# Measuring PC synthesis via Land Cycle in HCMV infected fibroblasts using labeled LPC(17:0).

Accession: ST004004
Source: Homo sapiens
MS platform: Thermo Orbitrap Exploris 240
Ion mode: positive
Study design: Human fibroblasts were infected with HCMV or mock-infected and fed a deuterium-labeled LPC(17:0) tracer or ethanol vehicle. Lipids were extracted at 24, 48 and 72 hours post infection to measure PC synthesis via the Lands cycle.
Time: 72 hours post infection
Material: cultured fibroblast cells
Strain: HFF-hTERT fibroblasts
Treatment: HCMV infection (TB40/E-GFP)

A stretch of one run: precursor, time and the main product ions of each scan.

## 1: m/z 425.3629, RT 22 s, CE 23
{"masses": [134.9052, 425.3622], "heights": [0.162, 1.000]}

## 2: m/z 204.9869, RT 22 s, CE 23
{"masses": [99.8632, 106.1208, 116.0256, 204.9866], "heights": [0.146, 0.151, 0.126, 1.000]}

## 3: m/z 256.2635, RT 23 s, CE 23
{"masses": [88.0756, 256.2635], "heights": [0.005, 1.000]}

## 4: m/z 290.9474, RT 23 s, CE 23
{"masses": [83.9315, 144.1407, 164.1573, 230.8906], "heights": [0.876, 0.869, 0.862, 1.000]}

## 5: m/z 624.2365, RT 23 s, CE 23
{"masses": [123.9818, 133.1275, 149.0451, 191.9032, 218.9954, 221.0839, 225.0426, 239.0954, 280.7664, 295.1033, 353.8314, 369.1217, 503.5844, 518.7131, 543.6062, 568.8273], "heights": [0.114, 0.125, 0.146, 0.109, 0.121, 0.516, 0.218, 0.599, 0.111, 1.000, 0.109, 0.698, 0.121, 0.115, 0.144, 0.112]}

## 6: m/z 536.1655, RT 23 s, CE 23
{"masses": [89.0875, 96.8691, 149.0450, 167.0554, 196.9362, 239.0943, 250.8538, 281.0512, 299.0618, 359.0311, 415.0368, 503.1075], "heights": [0.066, 0.064, 0.101, 0.102, 0.065, 0.076, 0.063, 0.267, 1.000, 0.104, 0.327, 0.324]}

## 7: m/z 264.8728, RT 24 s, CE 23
{"masses": [63.0175, 151.8473, 264.8725], "heights": [0.847, 0.968, 1.000]}

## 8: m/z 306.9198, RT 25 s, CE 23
{"masses": [53.0181, 95.9971, 125.0401, 245.3016], "heights": [1.000, 0.858, 0.917, 0.942]}

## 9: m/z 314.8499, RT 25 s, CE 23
{"masses": [65.0566, 82.9140, 269.2697, 271.7834, 300.1062], "heights": [0.737, 0.867, 0.896, 0.782, 1.000]}

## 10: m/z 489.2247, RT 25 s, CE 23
{"masses": [111.8333, 119.4609, 140.7840, 234.2231, 489.2250], "heights": [0.125, 0.114, 0.131, 0.128, 1.000]}

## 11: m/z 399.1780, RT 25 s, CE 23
{"masses": [69.9217, 120.9609, 134.9284, 136.9104, 153.0115, 184.0365, 296.8811, 399.1779], "heights": [0.058, 0.056, 0.052, 0.062, 0.061, 0.050, 0.057, 1.000]}

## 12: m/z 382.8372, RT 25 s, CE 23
{"masses": [51.8099, 61.5151, 70.7603, 79.2751, 96.8355, 104.1587, 107.8054, 109.2530, 117.3773, 123.2887, 142.6129, 342.7086], "heights": [0.861, 0.742, 0.845, 1.000, 0.928, 0.831, 0.883, 0.857, 0.837, 0.871, 0.890, 0.883]}

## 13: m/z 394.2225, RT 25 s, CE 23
{"masses": [57.2829, 57.8163, 61.2254, 66.8566, 72.2189, 90.9656, 140.7464, 216.9807, 285.4938, 380.9190], "heights": [0.767, 0.812, 1.000, 0.746, 0.894, 0.792, 0.897, 0.888, 0.787, 0.938]}

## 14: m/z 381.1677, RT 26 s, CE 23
{"masses": [131.0949, 173.8955, 176.8707, 221.1287, 381.1675], "heights": [0.109, 0.120, 0.105, 0.115, 1.000]}

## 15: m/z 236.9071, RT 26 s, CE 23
{"masses": [85.9087, 90.9766, 155.9886], "heights": [0.372, 1.000, 0.371]}

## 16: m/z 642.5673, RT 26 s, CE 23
{"masses": [91.9870, 187.1832, 225.1398, 239.8355], "heights": [0.907, 0.895, 0.970, 1.000]}

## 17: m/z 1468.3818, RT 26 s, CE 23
{"masses": [176.9184, 275.0067, 304.8625, 459.1981, 708.4100, 785.3750, 883.5188, 1121.4508, 1273.7073, 1310.5713], "heights": [0.910, 0.815, 0.888, 0.915, 0.963, 1.000, 0.874, 0.900, 0.930, 0.916]}

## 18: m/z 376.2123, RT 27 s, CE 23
{"masses": [136.8763, 149.8517, 209.1178, 232.9738, 361.1658], "heights": [0.711, 0.657, 0.733, 0.669, 1.000]}

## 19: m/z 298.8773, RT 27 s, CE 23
{"masses": [118.9348, 130.0916, 225.1289], "heights": [0.868, 0.855, 1.000]}

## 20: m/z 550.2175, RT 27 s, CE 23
{"masses": [66.5971, 73.8021, 73.8489, 94.7834, 116.9535, 117.5740, 125.3517, 131.3071, 177.6757, 204.6647, 220.7086, 341.5368], "heights": [0.826, 0.775, 0.722, 0.835, 0.768, 0.691, 0.784, 0.793, 0.854, 0.809, 1.000, 0.983]}

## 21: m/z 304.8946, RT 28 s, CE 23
{"masses": [53.9329, 90.9767, 152.9940, 188.8717, 200.0918, 239.0731, 263.8939], "heights": [0.611, 1.000, 0.606, 0.617, 0.681, 0.620, 0.699]}

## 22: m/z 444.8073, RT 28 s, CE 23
{"masses": [51.1249, 54.7258, 55.8662, 58.1433, 63.6046, 85.3430, 341.0193, 359.0287, 429.0895], "heights": [0.203, 0.196, 0.170, 0.165, 0.186, 0.171, 0.218, 1.000, 0.354]}

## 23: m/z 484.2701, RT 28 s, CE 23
{"masses": [52.9001, 67.0704, 186.8239, 484.2748], "heights": [0.921, 0.717, 0.628, 1.000]}

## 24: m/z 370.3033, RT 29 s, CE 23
{"masses": [73.0468, 86.0566, 92.9244, 98.9045, 117.8475, 202.0428, 275.9403, 285.0097, 355.0707, 370.3024], "heights": [0.123, 0.096, 0.096, 0.090, 0.096, 0.096, 0.092, 0.214, 1.000, 0.307]}

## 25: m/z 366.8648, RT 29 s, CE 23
{"masses": [90.9767, 97.9933, 122.0028, 128.8465, 144.9480, 145.0120, 155.0145, 186.2323, 271.8145, 304.2590], "heights": [1.000, 0.576, 0.568, 0.612, 0.456, 0.539, 0.530, 0.603, 0.620, 0.569]}

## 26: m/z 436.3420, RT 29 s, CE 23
{"masses": [54.0271, 68.9144, 135.1320, 141.1627, 206.1188, 221.1951], "heights": [0.829, 0.894, 0.842, 0.972, 1.000, 0.870]}

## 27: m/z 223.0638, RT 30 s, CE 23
{"masses": [95.1039, 190.8226, 202.0890, 223.0637], "heights": [0.081, 0.079, 0.148, 1.000]}

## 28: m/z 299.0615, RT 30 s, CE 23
{"masses": [77.8887, 95.1234, 110.0465, 194.8962, 299.0622], "heights": [0.221, 0.278, 0.223, 0.240, 1.000]}

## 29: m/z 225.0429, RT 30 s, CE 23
{"masses": [77.1568, 106.4203, 140.3048, 221.2894, 225.0431], "heights": [0.437, 0.425, 0.558, 0.572, 1.000]}

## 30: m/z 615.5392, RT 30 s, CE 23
{"masses": [127.9208, 426.3671, 454.3963, 604.8808], "heights": [0.688, 0.656, 1.000, 0.715]}

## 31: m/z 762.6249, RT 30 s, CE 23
{"masses": [170.0492, 202.0888, 259.0311, 299.0620, 300.0619, 417.0349, 528.2736, 657.1660, 724.1626, 762.6220], "heights": [0.099, 0.198, 0.100, 0.142, 0.127, 0.139, 0.119, 0.106, 0.099, 1.000]}

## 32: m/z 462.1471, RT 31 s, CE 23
{"masses": [53.0439, 64.9706, 73.9445, 161.1732, 278.2271], "heights": [0.781, 0.935, 1.000, 0.845, 0.870]}

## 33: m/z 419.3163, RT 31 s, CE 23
{"masses": [53.6191, 54.4892, 58.9904, 68.8163, 84.7251, 99.9385, 166.1158], "heights": [0.870, 0.839, 0.828, 0.769, 0.805, 0.794, 1.000]}

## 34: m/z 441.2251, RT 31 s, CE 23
{"masses": [65.0106, 91.0483, 131.9790, 419.4425, 441.2248], "heights": [0.071, 0.074, 0.076, 0.077, 1.000]}

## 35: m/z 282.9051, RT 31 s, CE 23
{"masses": [55.0788, 73.8997, 83.0501, 145.8839, 153.9905, 178.0161, 186.1628, 274.2210], "heights": [0.939, 0.779, 1.000, 0.917, 0.867, 0.850, 0.920, 0.976]}

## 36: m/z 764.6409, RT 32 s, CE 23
{"masses": [85.0518, 102.1278, 113.9065, 233.9739, 286.9353, 368.9060, 420.0126, 448.9467, 500.3956, 764.6389], "heights": [0.052, 0.130, 0.062, 0.045, 0.048, 0.053, 0.051, 0.053, 0.049, 1.000]}

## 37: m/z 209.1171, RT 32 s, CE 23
{"masses": [135.0803, 209.1172], "heights": [0.557, 1.000]}

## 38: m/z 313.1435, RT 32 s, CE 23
{"masses": [68.0364, 88.9783, 204.9878, 232.2724, 254.8115, 299.0612], "heights": [0.662, 0.639, 0.634, 0.617, 0.605, 1.000]}

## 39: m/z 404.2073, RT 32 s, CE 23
{"masses": [57.0098, 60.9081, 131.1328, 219.0515, 234.2258, 248.2310, 312.6825, 370.2455], "heights": [0.803, 0.813, 0.724, 0.761, 0.836, 0.833, 0.827, 1.000]}

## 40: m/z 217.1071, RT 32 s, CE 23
{"masses": [155.0703, 217.1067], "heights": [0.165, 1.000]}

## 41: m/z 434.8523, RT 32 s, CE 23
{"masses": [50.9138, 96.8713, 172.2059, 238.0791, 294.3655, 306.1418, 341.4061, 397.8954], "heights": [0.826, 0.967, 0.913, 0.899, 1.000, 0.859, 0.811, 0.879]}

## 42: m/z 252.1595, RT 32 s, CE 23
{"masses": [63.5517, 65.4111, 77.1663, 86.2741, 89.7517, 165.4889, 182.5529, 248.2930, 252.1591], "heights": [0.065, 0.062, 0.059, 0.053, 0.051, 0.060, 0.055, 0.049, 1.000]}

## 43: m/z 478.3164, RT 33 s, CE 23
{"masses": [79.8911, 129.1339, 133.0652, 236.7895, 262.8866, 302.3032, 403.0854, 413.3894, 416.0076, 426.6570], "heights": [0.803, 0.722, 0.765, 0.797, 0.806, 0.703, 0.855, 0.783, 0.832, 1.000]}

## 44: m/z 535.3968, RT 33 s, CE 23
{"masses": [71.9103, 80.9785, 202.0890, 214.8256, 216.0371, 281.0510, 299.0615, 415.0366, 503.1060, 535.3951], "heights": [0.118, 0.116, 0.237, 0.112, 0.106, 0.164, 0.840, 0.184, 0.338, 1.000]}

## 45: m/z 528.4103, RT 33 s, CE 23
{"masses": [80.9837, 202.0656, 207.9877, 230.1311, 317.8438], "heights": [0.593, 1.000, 0.623, 0.615, 0.686]}

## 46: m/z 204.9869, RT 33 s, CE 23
{"masses": [88.9781, 93.9009, 152.0278, 202.0656, 204.9871], "heights": [0.302, 0.156, 0.172, 0.260, 1.000]}

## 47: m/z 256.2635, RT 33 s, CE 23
{"masses": [67.0293, 256.2633], "heights": [0.005, 1.000]}

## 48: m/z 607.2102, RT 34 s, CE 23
{"masses": [70.8906, 77.0767, 135.1577, 147.1492, 157.9537, 182.0088, 202.9683, 202.9802, 221.0842, 225.0423, 326.9275, 551.3266], "heights": [0.696, 0.688, 0.751, 0.688, 0.756, 0.829, 0.652, 0.652, 0.714, 0.832, 0.660, 1.000]}

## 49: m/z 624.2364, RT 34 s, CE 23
{"masses": [90.9436, 90.9767, 101.0208, 163.7970, 202.0656, 221.0844, 225.0428, 239.0939, 286.1702, 295.1032, 369.1227, 509.3512, 608.1373], "heights": [0.092, 0.142, 0.104, 0.121, 0.159, 0.300, 0.301, 0.497, 0.114, 1.000, 0.645, 0.104, 0.113]}

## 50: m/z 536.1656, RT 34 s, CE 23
{"masses": [139.1837, 281.0508, 299.0614, 359.0275, 415.0359, 503.1079], "heights": [0.068, 0.324, 1.000, 0.158, 0.513, 0.325]}

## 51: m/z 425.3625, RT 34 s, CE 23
{"masses": [83.0363, 175.9180, 425.3632], "heights": [0.133, 0.143, 1.000]}

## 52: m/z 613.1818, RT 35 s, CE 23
{"masses": [161.9895, 355.0706, 356.0709, 357.0687, 358.0677, 376.9122, 528.2602], "heights": [0.174, 0.411, 0.754, 0.930, 1.000, 0.176, 0.179]}

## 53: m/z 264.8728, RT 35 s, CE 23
{"masses": [101.8143, 111.4290, 117.1826, 161.1012, 200.5717, 209.1178], "heights": [0.845, 0.787, 1.000, 0.931, 0.775, 0.854]}

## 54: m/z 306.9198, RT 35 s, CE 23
{"masses": [55.0394, 76.9720, 104.0514, 120.0694, 166.0655], "heights": [0.811, 0.779, 0.778, 1.000, 0.873]}

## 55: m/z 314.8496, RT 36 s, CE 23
{"masses": [62.1546, 85.0212, 91.8997, 96.7599, 97.9520, 127.6527, 142.2542, 171.6373, 211.2841, 298.4650], "heights": [0.877, 0.816, 0.832, 0.801, 0.831, 0.885, 0.962, 1.000, 0.880, 0.846]}

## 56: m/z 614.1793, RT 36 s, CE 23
{"masses": [84.0530, 163.0771, 178.8646, 221.2348, 250.9926, 357.0676, 358.0682, 369.2993, 425.3614, 595.1429], "heights": [0.356, 0.432, 0.341, 0.400, 0.349, 0.700, 0.663, 0.402, 1.000, 0.356]}

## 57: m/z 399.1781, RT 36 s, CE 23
{"masses": [79.0545, 221.2327, 359.2552, 399.1777], "heights": [0.056, 0.048, 0.043, 1.000]}

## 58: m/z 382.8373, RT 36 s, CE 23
{"masses": [53.0255, 145.9794, 170.1810, 199.8861, 242.1468], "heights": [0.870, 0.854, 0.886, 1.000, 0.837]}

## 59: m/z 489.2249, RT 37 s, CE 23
{"masses": [415.8078, 418.9954, 454.1132, 489.2257], "heights": [0.102, 0.133, 0.103, 1.000]}

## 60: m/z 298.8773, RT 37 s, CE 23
{"masses": [176.0418, 202.0657, 214.1382, 265.1319], "heights": [0.551, 1.000, 0.543, 0.537]}

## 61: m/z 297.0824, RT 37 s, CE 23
{"masses": [69.6246, 71.3254, 81.0334, 126.3561, 281.0506], "heights": [0.621, 0.682, 0.676, 0.697, 1.000]}

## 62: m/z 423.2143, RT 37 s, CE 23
{"masses": [55.6062, 57.1792, 65.5559, 70.8337, 73.8364, 75.6206, 94.5759, 212.9624, 423.2122], "heights": [0.140, 0.121, 0.130, 0.126, 0.130, 0.132, 0.148, 0.158, 1.000]}

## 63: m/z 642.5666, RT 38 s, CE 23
{"masses": [131.1200, 244.7514, 274.1870, 405.4240, 490.4395, 585.2700, 620.7927], "heights": [0.973, 1.000, 0.971, 0.862, 0.978, 0.958, 0.939]}

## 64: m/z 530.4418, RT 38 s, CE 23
{"masses": [87.0502, 212.9184, 251.0682, 260.1692, 290.7271, 369.2994], "heights": [0.315, 0.281, 0.260, 0.268, 0.304, 1.000]}

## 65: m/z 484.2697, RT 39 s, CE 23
{"masses": [59.3750, 74.2763, 86.0958, 91.3864, 155.4370, 209.1172, 283.3751], "heights": [0.715, 0.637, 0.648, 0.822, 0.620, 1.000, 0.640]}

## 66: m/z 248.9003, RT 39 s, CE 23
{"masses": [124.1447, 149.0585, 230.8480, 248.9005], "heights": [0.853, 0.817, 0.934, 1.000]}

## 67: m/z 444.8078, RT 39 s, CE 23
{"masses": [73.9630, 146.9383, 359.0284, 431.2909, 438.7131], "heights": [0.167, 0.163, 1.000, 0.146, 0.161]}

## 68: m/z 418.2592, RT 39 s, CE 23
{"masses": [92.8578, 112.9579, 231.2394, 241.1166, 331.7209, 385.6718, 412.6746, 414.8274], "heights": [0.866, 0.890, 0.829, 0.912, 0.944, 0.951, 1.000, 0.939]}

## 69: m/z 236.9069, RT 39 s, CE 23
{"masses": [53.0751, 77.0959, 79.1127, 89.9552, 90.9766, 102.8671, 200.0429], "heights": [0.560, 0.567, 0.530, 0.555, 1.000, 0.571, 0.560]}

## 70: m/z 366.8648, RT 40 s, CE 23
{"masses": [113.9534, 154.1767, 216.8511, 237.0136, 292.0549, 310.2537], "heights": [1.000, 0.673, 0.614, 0.816, 0.693, 0.714]}

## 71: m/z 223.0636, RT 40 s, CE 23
{"masses": [76.9663, 88.8926, 189.8156, 223.0636], "heights": [0.088, 0.087, 0.089, 1.000]}

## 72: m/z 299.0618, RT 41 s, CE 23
{"masses": [52.8654, 54.4310, 57.5213, 62.4333, 65.5846, 70.1440, 71.3538, 74.8128, 96.2498, 174.5258, 208.4589, 256.2545, 299.0614], "heights": [0.418, 0.369, 0.353, 0.356, 0.347, 0.415, 0.418, 0.480, 0.437, 0.446, 0.421, 0.385, 1.000]}

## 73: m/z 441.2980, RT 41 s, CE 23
{"masses": [69.9160, 178.2213, 285.0538, 304.2911, 423.1588, 441.2981], "heights": [0.359, 0.275, 0.288, 0.315, 0.310, 1.000]}

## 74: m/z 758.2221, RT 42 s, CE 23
{"masses": [149.0452, 161.0337, 167.0554, 221.0848, 225.0436, 239.0956, 281.0518, 295.1035, 299.0617, 341.0183, 354.0357, 355.0706, 359.0279, 415.0370, 429.0884, 503.1066, 539.5536, 641.9243], "heights": [0.073, 0.055, 0.096, 0.078, 0.076, 0.198, 0.203, 0.075, 1.000, 0.128, 0.054, 0.449, 0.371, 0.364, 0.616, 0.481, 0.054, 0.060]}
